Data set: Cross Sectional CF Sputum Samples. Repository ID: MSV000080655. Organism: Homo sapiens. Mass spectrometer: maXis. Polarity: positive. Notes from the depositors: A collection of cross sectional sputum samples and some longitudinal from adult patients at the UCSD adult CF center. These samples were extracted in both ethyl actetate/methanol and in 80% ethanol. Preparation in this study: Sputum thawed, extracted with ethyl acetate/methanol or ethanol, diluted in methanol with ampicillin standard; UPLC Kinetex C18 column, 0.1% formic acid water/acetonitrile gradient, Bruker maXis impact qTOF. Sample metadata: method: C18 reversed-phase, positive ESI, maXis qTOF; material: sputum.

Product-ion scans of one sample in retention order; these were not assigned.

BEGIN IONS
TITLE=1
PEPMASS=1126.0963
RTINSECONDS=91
118.0762 7
138.1259 7
146.0623 10
182.0550 6
188.0708 49
189.0746 7
203.0499 7
203.1447 7
205.0262 7
205.0977 100
205.1360 6
206.1013 19
245.0878 7
354.1949 9
366.1346 7
413.1656 8
522.2215 8
532.2449 6
611.3079 7
627.1618 7
914.8060 7
922.0132 14
END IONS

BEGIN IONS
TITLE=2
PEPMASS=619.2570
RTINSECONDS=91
160.0029 32
169.0900 34
203.1377 32
215.1454 50
217.0919 31
225.1246 27
227.0636 32
237.1213 31
240.1348 38
241.0867 29
245.0732 44
246.0722 29
261.2034 29
266.9372 30
286.0833 32
374.1169 100
393.9785 40
415.9684 33
455.9866 34
477.9875 46
504.2509 54
540.0018 48
END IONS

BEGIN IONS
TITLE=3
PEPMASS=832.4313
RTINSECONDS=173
112.0500 13
123.0441 12
244.1256 20
286.0194 13
373.7202 12
418.1587 11
457.2359 14
469.2144 11
474.2594 13
500.2337 14
502.2911 12
516.3206 15
520.2349 15
525.2498 12
569.2468 11
577.2584 11
671.3029 12
719.3220 12
829.4384 30
830.3638 13
830.4490 19
832.4300 100
END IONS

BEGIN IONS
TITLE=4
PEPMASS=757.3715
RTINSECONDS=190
186.0872 5
213.0854 13
215.1373 6
229.1166 4
229.1541 5
243.1334 8
246.1423 10
270.1066 5
287.1340 14
303.1635 5
370.1688 8
380.1530 5
398.1643 20
399.1631 6
428.1712 4
481.2063 5
497.2352 7
498.2177 9
515.2429 100
516.2451 27
640.2930 10
757.3729 17
END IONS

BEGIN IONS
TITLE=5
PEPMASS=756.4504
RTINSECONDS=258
86.0947 16
157.1341 18
169.1327 55
197.1276 88
198.1327 27
201.0943 14
201.1222 18
229.1189 22
298.1765 22
310.2142 23
311.2121 19
334.1720 23
360.2112 33
379.2357 19
397.2443 50
425.2384 43
510.3262 22
511.3293 28
556.3339 100
557.3362 21
558.3354 15
756.4493 23
END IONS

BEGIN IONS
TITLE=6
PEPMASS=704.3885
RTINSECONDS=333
136.0707 12
158.1027 15
168.0578 12
172.1124 16
184.0727 100
186.0873 13
195.0629 14
217.1384 13
353.2195 12
397.1773 13
461.1917 16
480.2364 14
529.9914 12
536.3026 13
552.0502 12
588.9618 14
607.0007 14
609.0202 15
614.3201 13
615.3157 14
644.0037 18
645.0102 13
END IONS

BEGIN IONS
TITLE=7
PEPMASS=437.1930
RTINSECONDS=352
107.0844 6
120.0788 6
129.0562 5
139.0315 7
143.0875 6
173.0602 8
178.9357 5
184.0695 7
202.1586 7
218.0643 5
230.1452 4
243.0939 5
263.0992 5
269.0557 5
284.2907 4
303.1230 16
305.2046 5
314.8578 4
318.2212 5
339.0954 7
353.1295 6
437.1913 100
END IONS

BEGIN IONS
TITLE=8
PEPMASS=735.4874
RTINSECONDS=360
120.0766 3
129.1014 2
145.8568 2
146.9825 2
182.8982 3
184.0707 11
221.1871 3
233.1314 2
280.2563 3
284.1500 3
290.2882 3
323.3079 4
393.8720 3
437.1930 100
438.1974 26
439.2029 4
439.3847 3
490.2727 2
515.2222 2
567.3718 3
582.9514 2
634.2847 3
END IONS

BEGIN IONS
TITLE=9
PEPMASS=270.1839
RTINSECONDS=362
93.0560 12
120.0483 13
154.0646 15
157.8850 13
158.0584 15
159.0694 65
160.0750 13
168.0792 19
172.0737 18
177.0422 26
183.0673 12
184.0745 100
185.0839 18
196.0738 19
197.0773 17
197.0851 13
198.0909 21
210.0909 47
211.0986 26
212.1101 12
230.1784 12
270.1852 36
END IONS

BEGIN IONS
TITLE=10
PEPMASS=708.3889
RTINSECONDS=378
83.0651 6
86.1017 6
110.0723 13
130.9534 6
163.0320 6
184.0724 89
233.1800 10
233.1998 6
255.0588 7
293.2041 6
303.1142 7
311.1301 7
362.2654 6
364.9757 6
380.2238 6
405.2241 7
437.1924 100
438.1989 30
439.1999 7
476.3250 8
540.1626 6
705.5948 8
END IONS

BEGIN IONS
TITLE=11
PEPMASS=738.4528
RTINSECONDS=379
87.0542 5
173.1388 4
173.8851 4
184.0691 4
214.1166 5
217.1056 5
247.0993 4
303.1177 4
320.1854 4
321.1323 4
322.2799 6
323.1550 8
325.3229 12
367.3151 4
369.0965 4
416.1776 4
437.1938 100
438.1959 52
439.2082 11
455.2080 5
474.2565 4
599.5499 4
END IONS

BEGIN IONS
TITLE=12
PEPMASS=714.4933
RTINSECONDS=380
120.0636 3
120.0878 3
127.8937 3
151.0715 3
157.1045 4
179.1939 4
184.0718 5
200.0811 3
252.2674 8
264.2659 5
266.9601 3
282.2794 100
282.3202 4
283.2830 20
300.2874 12
322.2662 3
344.0960 3
367.2580 3
368.1691 3
425.7131 3
437.1905 16
438.1973 6
END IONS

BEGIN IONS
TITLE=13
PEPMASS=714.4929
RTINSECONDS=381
119.0868 3
123.1125 2
184.0728 4
186.1222 2
186.8715 2
211.2092 2
249.2443 2
252.2669 5
264.2692 3
265.2655 3
282.2786 100
282.7343 1
283.2826 16
284.2833 4
300.2897 15
300.3551 2
301.2946 4
381.2011 2
408.2749 1
437.1915 7
437.2413 2
542.3208 2
END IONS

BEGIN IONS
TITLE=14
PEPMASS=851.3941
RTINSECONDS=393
184.0743 6
284.7268 3
310.2961 4
333.2095 4
354.2812 3
433.2602 3
435.1781 6
435.3161 3
437.1928 100
438.1983 27
439.1920 11
440.2019 4
440.8945 3
455.1900 3
471.1792 3
507.2471 4
520.3378 3
542.3208 7
552.2323 3
575.2594 3
808.0225 4
849.6735 3
END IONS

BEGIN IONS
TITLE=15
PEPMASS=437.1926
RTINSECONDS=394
109.0914 11
110.0736 14
111.8955 12
131.0899 10
134.0930 11
140.0671 12
153.1259 9
167.0722 10
185.0823 11
221.0452 10
232.1521 12
262.1167 12
264.2731 25
270.1525 18
276.0030 11
282.2733 12
283.2808 13
303.1192 20
313.1847 9
315.1896 13
324.1638 9
437.1936 100
END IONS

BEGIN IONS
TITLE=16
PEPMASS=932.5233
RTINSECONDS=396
86.0942 2
125.8984 1
146.9809 2
164.0106 1
253.1162 1
306.2508 1
313.2741 1
358.8078 3
380.0337 1
449.2229 1
458.2079 1
459.2482 16
459.2997 2
460.2520 4
461.2810 1
477.7432 1
518.3214 100
519.3243 24
520.3301 3
522.3891 2
542.3206 1
713.9621 1
END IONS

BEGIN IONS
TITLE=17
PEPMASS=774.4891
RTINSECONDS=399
132.1002 4
140.1449 4
146.9821 12
184.0746 15
230.1153 3
233.1631 4
239.1646 4
313.2742 5
329.8724 4
332.2922 4
375.1785 5
432.3009 5
445.2254 4
451.2968 4
459.2453 32
460.2522 10
461.2616 4
496.3398 4
518.3198 100
519.3209 17
520.3432 6
637.5550 4
END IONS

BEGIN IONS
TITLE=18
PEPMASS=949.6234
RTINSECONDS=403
104.1080 19
105.1087 5
121.0829 5
125.0033 4
205.0916 5
342.2103 5
381.2282 5
427.4865 4
457.2977 5
459.2497 8
478.3250 10
489.1508 4
496.3391 100
496.3931 11
497.3376 32
498.3368 6
500.3477 5
502.3535 5
518.3216 31
519.3246 12
534.2693 4
559.2473 5
END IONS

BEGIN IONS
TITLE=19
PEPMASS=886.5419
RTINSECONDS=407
86.0971 4
137.1371 3
146.9810 11
169.0642 4
283.0219 4
310.2190 4
339.2882 5
456.8643 4
485.2622 24
486.2653 9
487.2578 3
518.3238 9
519.3322 4
528.3403 5
538.8188 3
544.3361 100
545.3383 31
546.3359 6
559.8351 4
560.3102 4
685.3438 3
702.8725 3
END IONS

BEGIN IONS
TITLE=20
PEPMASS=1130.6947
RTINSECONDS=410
184.0777 3
216.0628 4
339.2883 24
340.2886 6
374.6626 2
419.2507 3
438.2957 2
462.2957 20
463.2956 5
464.3017 3
471.3561 2
473.9362 2
480.2058 3
480.3072 100
480.3812 6
481.3106 34
482.3163 4
482.3561 4
486.2756 3
502.3008 2
522.3477 4
544.3362 7
END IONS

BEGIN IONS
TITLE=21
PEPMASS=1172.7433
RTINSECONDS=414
104.1062 4
184.0734 12
274.0052 4
339.2847 4
427.9022 5
438.3065 4
460.2788 4
482.3598 10
483.3876 4
504.3424 5
505.3467 5
520.3432 4
522.3552 100
522.4190 11
522.4510 6
523.3563 45
524.2910 5
524.3560 4
544.3336 12
545.3546 4
732.5370 5
961.6890 4
END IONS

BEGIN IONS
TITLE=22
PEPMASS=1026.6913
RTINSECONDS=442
104.1084 9
129.0585 15
147.0679 7
171.1390 32
189.1475 44
190.1538 7
341.2713 11
341.2928 8
359.2780 100
360.2812 37
421.2704 8
505.3252 7
508.3000 10
522.3613 14
523.3697 12
524.3674 30
525.3782 14
526.2943 29
527.3166 79
546.3532 33
547.3589 16
728.5565 10
END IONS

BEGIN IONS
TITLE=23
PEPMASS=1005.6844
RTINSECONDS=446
104.1091 18
105.1088 7
168.1479 8
184.0722 7
234.1007 7
314.7380 8
424.1804 8
482.3165 7
501.3097 7
506.3735 13
524.3698 100
524.5002 8
525.3696 41
526.3802 13
527.3560 9
528.3085 7
546.3515 59
547.3591 10
710.4082 8
712.5397 7
717.3926 7
971.5089 8
END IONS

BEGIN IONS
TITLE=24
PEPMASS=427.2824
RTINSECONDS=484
109.0624 10
115.0614 12
117.9882 10
119.0703 13
122.9142 16
133.0658 12
137.0604 13
139.0528 10
143.0877 13
171.1073 10
189.0559 13
190.0580 14
194.1229 11
200.1177 12
208.0605 11
257.1490 16
267.1162 10
287.1674 12
288.2835 11
290.2173 13
327.2494 14
427.2796 100
END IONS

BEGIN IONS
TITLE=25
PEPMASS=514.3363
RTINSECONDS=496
98.0555 10
125.0612 10
133.9688 11
135.0066 12
145.1032 12
161.0919 14
177.0894 16
189.0546 10
189.0900 10
205.0851 47
206.0852 16
206.1180 11
207.1025 14
218.1525 15
233.0823 36
234.0782 10
251.0915 100
269.1014 21
308.1445 14
326.1820 11
413.2468 10
499.3510 10
END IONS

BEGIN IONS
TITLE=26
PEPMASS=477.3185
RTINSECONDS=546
96.9172 9
113.1102 9
121.0722 9
131.0869 22
145.9291 9
149.9280 10
165.0856 12
173.2254 9
199.1124 9
232.0889 9
253.0684 18
257.1333 10
265.1771 10
284.2410 12
301.8493 11
309.2824 22
363.1816 14
364.1793 11
365.1945 56
475.3002 15
475.3730 11
477.3157 100
END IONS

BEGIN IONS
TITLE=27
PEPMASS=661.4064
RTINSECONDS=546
89.0615 11
126.0928 13
133.0938 13
184.0753 11
185.0800 12
196.8663 13
221.1816 12
236.0944 12
289.0669 11
293.1486 12
306.2062 11
324.1750 12
354.2444 11
356.1776 11
381.1553 11
381.2957 14
430.2332 14
460.3475 11
551.2666 16
580.4114 17
584.3740 12
661.4063 100
END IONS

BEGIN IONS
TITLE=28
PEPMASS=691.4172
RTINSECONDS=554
140.0679 6
168.1429 5
184.0744 13
199.0813 5
219.1711 5
227.2025 4
279.1150 15
298.1202 5
311.3020 5
317.2188 5
331.1626 5
350.1750 6
449.2528 5
504.2494 4
551.4991 12
552.5129 9
616.4505 5
636.4261 7
687.4380 5
689.4047 14
689.4826 7
691.4169 100
END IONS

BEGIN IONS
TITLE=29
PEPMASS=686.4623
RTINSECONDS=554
116.9046 7
116.9218 8
145.0489 8
149.0593 11
150.0130 7
163.1146 10
219.1732 33
261.8884 7
269.0918 7
279.1222 100
280.1230 23
292.0964 8
297.1275 11
301.2722 8
335.1848 28
336.1841 8
444.2067 8
445.1852 81
446.1870 36
501.2441 17
557.3144 9
629.4193 11
END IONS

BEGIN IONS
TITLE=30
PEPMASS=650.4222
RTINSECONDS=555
184.0736 54
213.1549 18
260.1588 24
288.1599 18
305.1472 22
306.1659 22
332.1507 18
334.1648 53
344.1772 18
352.1721 28
396.2713 39
456.2919 40
478.2820 19
489.3149 23
530.3725 18
547.4113 18
568.4208 76
590.4020 100
591.3993 48
647.3827 23
647.4248 31
650.4222 95
END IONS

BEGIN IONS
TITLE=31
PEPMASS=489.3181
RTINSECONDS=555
105.0701 9
106.0729 7
123.0558 7
153.0915 6
155.1051 7
176.0913 7
197.0976 10
226.0742 8
227.0796 7
265.0692 21
281.2300 7
291.1526 7
296.2285 6
298.2549 7
377.1898 85
378.1929 30
389.3248 7
400.1978 7
417.2205 7
475.3307 9
487.4731 7
489.3183 100
END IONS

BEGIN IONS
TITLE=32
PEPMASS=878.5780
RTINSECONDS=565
184.0717 81
415.1775 100
416.1736 24
463.3083 19
471.2380 56
472.2382 33
527.2993 99
528.3052 28
529.3023 27
563.2323 22
564.2289 22
581.2353 48
582.2405 26
583.3615 31
584.3562 25
619.2863 26
637.2969 47
675.3478 22
676.3640 22
693.3666 24
694.3797 22
749.4278 21
END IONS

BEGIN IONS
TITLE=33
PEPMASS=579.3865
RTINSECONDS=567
95.0863 13
96.9700 14
97.0992 14
114.0975 14
140.1214 14
155.1621 14
194.0748 16
195.0631 14
205.1176 16
211.2439 14
223.0568 14
238.1039 32
260.0773 14
313.2755 14
316.2389 18
333.2896 15
384.2778 16
447.2244 29
468.2677 19
577.2641 15
577.3684 84
579.3881 100
END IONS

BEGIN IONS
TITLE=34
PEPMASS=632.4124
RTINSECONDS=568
207.0980 11
211.0995 11
216.1401 11
233.0806 13
248.1280 23
249.1298 12
251.0910 21
266.1389 46
267.1402 10
269.0996 13
293.1741 42
301.0587 17
308.1529 16
344.1698 10
355.0723 15
357.0692 10
458.2472 14
460.2583 12
570.3759 10
572.3885 15
630.4059 22
632.4113 100
END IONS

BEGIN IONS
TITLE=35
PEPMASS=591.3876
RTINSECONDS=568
104.1064 18
112.0849 11
124.0894 11
143.0092 10
157.0571 10
162.0715 11
175.0799 10
184.0809 11
300.7586 12
310.3127 16
311.3196 13
358.2887 13
366.1528 16
401.2285 11
418.2201 17
478.2754 73
478.3459 10
479.2722 52
480.2823 13
531.3589 23
589.3695 11
591.3945 100
END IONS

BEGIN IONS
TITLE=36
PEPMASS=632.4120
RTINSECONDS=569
194.1283 14
205.1227 20
223.0638 21
248.1271 44
251.0901 14
262.1393 14
266.1376 58
267.1427 29
284.1476 26
293.1704 100
294.1708 14
357.0669 17
417.2998 21
460.2683 14
477.3123 18
520.2938 14
570.3859 14
572.3959 13
573.3859 20
629.4172 16
630.3986 21
632.4138 100
END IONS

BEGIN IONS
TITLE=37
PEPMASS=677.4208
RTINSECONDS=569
154.1311 6
184.0741 10
189.0874 6
264.2710 8
279.0822 9
297.1006 12
333.1877 7
375.1398 6
392.8707 6
393.1454 7
436.2859 6
504.3295 8
505.2795 40
519.2867 6
562.3514 7
565.3047 7
566.2904 7
617.3991 13
618.4123 7
674.4497 11
675.4635 11
677.4229 100
END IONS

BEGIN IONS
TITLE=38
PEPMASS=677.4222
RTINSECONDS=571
139.0363 10
169.0903 11
184.0757 29
185.0744 11
233.0841 11
233.1680 11
235.0976 12
251.1249 11
253.1039 11
279.0848 33
280.0815 14
297.0906 11
393.1582 13
505.2715 20
506.2718 12
506.3033 11
565.2906 27
617.3936 25
657.0975 11
674.4526 20
675.4129 13
677.4225 100
END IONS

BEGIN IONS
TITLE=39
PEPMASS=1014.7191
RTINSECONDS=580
130.1017 1
171.0655 1
202.0004 1
232.8492 1
247.1742 2
252.1526 1
254.1344 4
367.2764 1
407.0147 1
477.3181 12
478.3150 7
500.3644 2
539.7791 1
556.4197 4
558.3748 17
559.3799 6
560.3920 100
561.3935 40
562.4004 12
563.3539 10
564.3543 4
565.3673 2
END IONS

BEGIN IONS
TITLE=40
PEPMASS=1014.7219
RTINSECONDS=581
171.0655 2
236.1228 2
254.1401 4
295.1382 2
295.1963 2
425.4385 2
477.3177 13
478.3224 4
555.4187 2
556.4207 2
558.3764 10
559.3733 4
560.3916 100
560.4756 2
561.3948 27
561.4719 2
562.3920 9
563.3555 7
643.2853 2
666.4813 2
808.5812 2
955.6387 2
END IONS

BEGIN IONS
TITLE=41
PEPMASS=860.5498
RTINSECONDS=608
136.1151 14
184.0712 20
184.0916 13
192.1397 14
299.9496 14
315.1656 14
321.1372 15
339.1440 19
378.1953 27
381.1478 16
434.2609 15
437.2217 13
505.3457 17
793.5724 15
796.5273 26
797.5377 22
800.5378 19
801.5308 21
802.5264 21
857.5807 17
858.5314 34
860.5486 100
END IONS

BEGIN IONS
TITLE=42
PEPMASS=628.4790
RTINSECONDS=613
89.0616 12
106.9533 11
130.0612 13
133.0641 19
134.9972 11
149.0604 11
177.1114 14
178.0651 12
181.0832 12
212.0974 11
225.0765 100
226.0827 25
227.0728 10
239.0544 36
257.0649 11
299.1492 15
308.1227 12
355.2069 13
357.2141 15
426.2556 13
475.2712 12
628.4855 14
END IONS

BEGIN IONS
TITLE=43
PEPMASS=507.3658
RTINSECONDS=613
159.1170 15
178.7900 22
194.1509 16
210.9554 17
243.2868 15
256.2736 25
264.2717 20
271.3242 16
277.1773 16
286.3049 16
294.3232 15
323.1454 18
381.8118 16
395.2401 23
396.2387 18
416.4423 15
449.2368 17
477.4231 16
501.4065 18
505.3480 16
505.5145 19
507.3687 100
END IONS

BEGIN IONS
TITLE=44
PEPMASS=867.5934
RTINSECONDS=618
97.0365 21
108.0868 17
326.1736 40
344.1938 20
372.1786 43
390.1903 100
390.2387 17
432.2010 50
446.2574 41
447.2521 17
450.2157 26
464.2633 26
506.2732 39
507.2870 25
507.3387 18
618.4076 19
791.5688 32
792.5834 28
796.5351 29
808.5472 42
864.5360 32
864.6163 17
END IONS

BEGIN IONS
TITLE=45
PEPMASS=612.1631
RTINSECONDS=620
149.0619 26
167.0523 19
223.0618 66
224.0642 31
225.0428 27
225.1100 13
226.0460 17
241.0702 21
257.0684 14
266.9895 14
281.0523 23
297.0825 22
299.0627 100
300.0602 25
301.0542 24
350.1985 17
355.0685 64
357.0626 26
371.1080 13
373.0716 19
549.4101 14
609.4218 18
END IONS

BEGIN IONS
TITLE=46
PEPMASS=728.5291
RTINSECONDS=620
146.9802 14
184.0722 23
217.0874 26
233.0791 22
235.0940 11
236.1003 12
244.1342 15
246.1472 18
251.0944 14
261.0759 18
279.0860 91
280.0885 18
297.0968 100
298.0989 35
299.1015 10
336.1455 12
337.2768 16
409.2266 14
542.4883 12
666.4871 14
667.4908 11
673.4663 13
END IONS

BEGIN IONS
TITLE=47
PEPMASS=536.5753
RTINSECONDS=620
55.8967 7
100.0756 6
150.0130 5
151.1473 5
189.0629 6
190.1688 6
192.1890 5
198.9047 6
199.1066 5
207.2183 7
229.1574 5
281.2858 5
282.2787 17
283.2616 6
284.2952 13
285.3008 13
292.2358 6
308.1047 6
414.4117 5
533.3749 9
534.4084 12
536.5754 100
END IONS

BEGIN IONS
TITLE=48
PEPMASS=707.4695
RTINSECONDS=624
86.0943 8
155.0952 8
184.0732 100
185.0752 17
207.1009 9
261.0816 10
265.1074 8
279.0896 9
297.0936 12
323.1544 11
333.1480 8
334.1320 8
345.1864 12
368.2120 12
519.3744 8
595.3384 15
596.3546 8
669.4480 8
671.4479 9
703.4836 11
705.4493 53
707.4683 97
END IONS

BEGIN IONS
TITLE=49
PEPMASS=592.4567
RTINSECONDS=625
105.0717 23
121.0665 38
125.0235 25
168.1042 22
174.1260 87
177.1343 26
184.8932 22
202.1560 22
204.1373 100
205.1432 29
213.0039 21
220.1432 27
248.1332 22
255.1534 27
262.1059 49
276.1219 84
304.1086 25
310.3091 25
323.2964 52
324.3000 25
540.4957 20
589.3964 24
END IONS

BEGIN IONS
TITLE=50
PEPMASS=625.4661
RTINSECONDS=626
133.0658 22
135.0794 14
153.0567 18
163.0760 20
179.0723 16
181.0501 60
189.0519 20
189.0984 14
191.0729 15
207.0643 28
209.0807 45
210.0813 24
211.0733 19
228.0835 16
235.0573 47
239.0574 14
253.0700 100
254.0758 18
257.0630 15
335.2167 13
383.2223 17
623.4361 15
END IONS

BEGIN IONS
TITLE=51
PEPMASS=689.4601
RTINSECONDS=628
98.0891 6
101.0686 13
122.0673 7
140.0815 7
162.0566 6
184.0731 16
185.0773 6
190.0155 7
209.0396 7
234.0798 6
306.1407 7
307.1522 7
309.8907 6
311.1693 7
362.1942 8
404.3207 6
519.3536 7
577.3386 13
632.4537 8
686.4608 14
687.4651 11
689.4563 100
END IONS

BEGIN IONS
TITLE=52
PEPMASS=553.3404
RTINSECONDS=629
81.0717 8
123.0444 8
133.0846 9
162.0565 9
252.1149 9
278.8442 10
282.2789 10
282.3205 9
296.2494 8
298.3452 9
305.0698 9
323.8494 10
335.1833 9
411.3340 10
439.2688 9
441.2125 28
442.2185 9
457.8940 8
497.2800 100
497.3366 15
498.2788 48
550.6329 17
END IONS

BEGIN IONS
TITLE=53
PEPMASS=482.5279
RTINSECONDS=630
131.0922 7
163.1463 12
177.0952 8
190.0235 10
212.9924 13
219.1755 9
226.2469 8
229.7957 8
230.2477 8
253.0216 8
254.2846 18
259.2859 9
282.3153 10
283.0822 11
284.1368 9
325.2385 9
439.8601 10
464.5203 25
480.1058 11
480.4020 10
480.5066 8
482.5261 100
END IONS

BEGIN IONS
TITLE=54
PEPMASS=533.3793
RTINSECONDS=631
85.1067 25
88.0773 20
122.1089 20
138.1353 18
147.1152 16
165.0862 17
177.1278 20
191.1779 34
195.1406 19
217.1203 18
266.1673 30
266.2201 18
283.1958 16
284.3022 28
349.1738 19
361.2447 25
375.3286 16
377.3030 17
378.2979 16
473.3589 16
529.8817 18
533.3820 100
END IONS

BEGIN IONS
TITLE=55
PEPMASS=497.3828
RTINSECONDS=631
109.0665 28
115.0762 14
133.0890 13
181.0502 39
183.0570 12
190.0207 12
199.0619 14
241.1084 13
269.2516 15
271.3138 17
272.3298 15
275.1682 12
368.3789 17
371.1746 16
381.1703 12
383.2145 13
449.3497 15
494.5658 100
495.2948 11
495.3522 15
495.4072 13
495.5690 72
END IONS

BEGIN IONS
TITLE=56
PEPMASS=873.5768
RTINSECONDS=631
93.0714 13
140.1496 13
166.0973 13
178.1284 12
182.1973 14
230.9301 14
254.0535 13
305.9832 14
332.2197 13
374.1857 12
390.1845 17
403.1740 13
408.1869 14
452.2577 13
666.4913 12
750.5004 13
754.5323 13
792.5717 25
807.5840 15
813.5602 34
814.5513 20
873.5790 100
END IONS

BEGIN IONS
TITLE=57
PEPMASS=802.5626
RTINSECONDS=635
164.0084 60
184.0732 100
233.0224 31
247.0960 45
305.1633 33
309.0973 37
311.1161 60
312.1200 32
321.1681 32
325.1813 31
335.1539 32
367.1762 43
385.1940 50
506.8777 34
659.5388 30
721.5628 34
757.4977 55
757.5126 36
758.5197 40
799.5425 85
800.5411 58
802.5521 36
END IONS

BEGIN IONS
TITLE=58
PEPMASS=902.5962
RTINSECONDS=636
87.0432 11
244.1089 14
266.9247 11
321.1362 11
349.1211 10
350.1323 17
364.1745 11
367.2126 11
369.1656 14
389.2017 11
405.1886 14
406.1894 16
423.2007 29
464.2539 11
480.2783 11
483.2125 11
788.4807 13
845.5538 13
899.5992 18
899.6641 22
900.5923 51
902.5984 100
END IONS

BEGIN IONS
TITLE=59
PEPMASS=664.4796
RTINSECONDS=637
161.0762 9
223.1282 9
244.1369 9
260.1288 14
278.1403 23
291.2276 9
306.1297 9
324.1543 13
436.2701 13
437.2090 12
440.2255 11
492.3306 17
496.2957 9
548.3848 9
549.3489 8
550.3690 22
551.3648 12
552.3557 26
553.3498 16
661.4645 35
662.4947 70
664.4787 100
END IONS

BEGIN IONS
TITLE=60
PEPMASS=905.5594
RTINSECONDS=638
249.1287 13
303.1251 23
313.1078 11
321.1328 11
323.2523 11
416.2715 11
418.1833 10
423.1966 19
424.1974 17
479.2922 11
560.3867 11
698.5747 11
738.5035 12
841.5704 11
842.5646 16
845.5181 21
845.6202 13
848.5684 11
901.5729 13
902.5952 100
903.5928 53
905.5641 83
END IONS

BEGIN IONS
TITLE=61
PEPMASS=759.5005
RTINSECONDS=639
86.0969 9
117.0875 9
184.0738 100
185.0736 10
186.0820 7
295.3333 9
297.1912 7
305.1004 12
309.7122 7
323.1099 8
354.2108 7
356.1889 7
394.3013 7
397.2334 7
478.9529 7
573.4814 8
647.3730 11
697.4637 7
701.4984 7
756.5346 9
757.5392 11
759.5046 65
END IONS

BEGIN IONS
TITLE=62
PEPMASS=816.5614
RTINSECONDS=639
184.0744 23
259.0971 16
260.0936 14
277.1060 17
277.1506 19
283.1192 25
305.1024 29
306.1039 27
313.8223 15
323.1143 55
379.1765 46
380.1867 17
397.1866 22
435.2386 14
437.2332 17
453.2424 14
510.2988 16
759.5394 20
760.5068 26
813.5540 59
814.5556 65
816.5588 100
END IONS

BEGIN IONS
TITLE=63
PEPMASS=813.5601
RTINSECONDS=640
146.9837 23
184.0738 24
254.2725 13
283.1163 29
288.0004 14
305.1034 26
323.1140 83
324.1086 17
325.1305 18
334.1589 16
341.1235 22
343.1310 18
359.1722 13
362.1575 62
379.1730 24
380.1695 27
381.1707 20
397.1852 13
453.2456 22
453.3116 13
753.5449 26
813.5614 100
END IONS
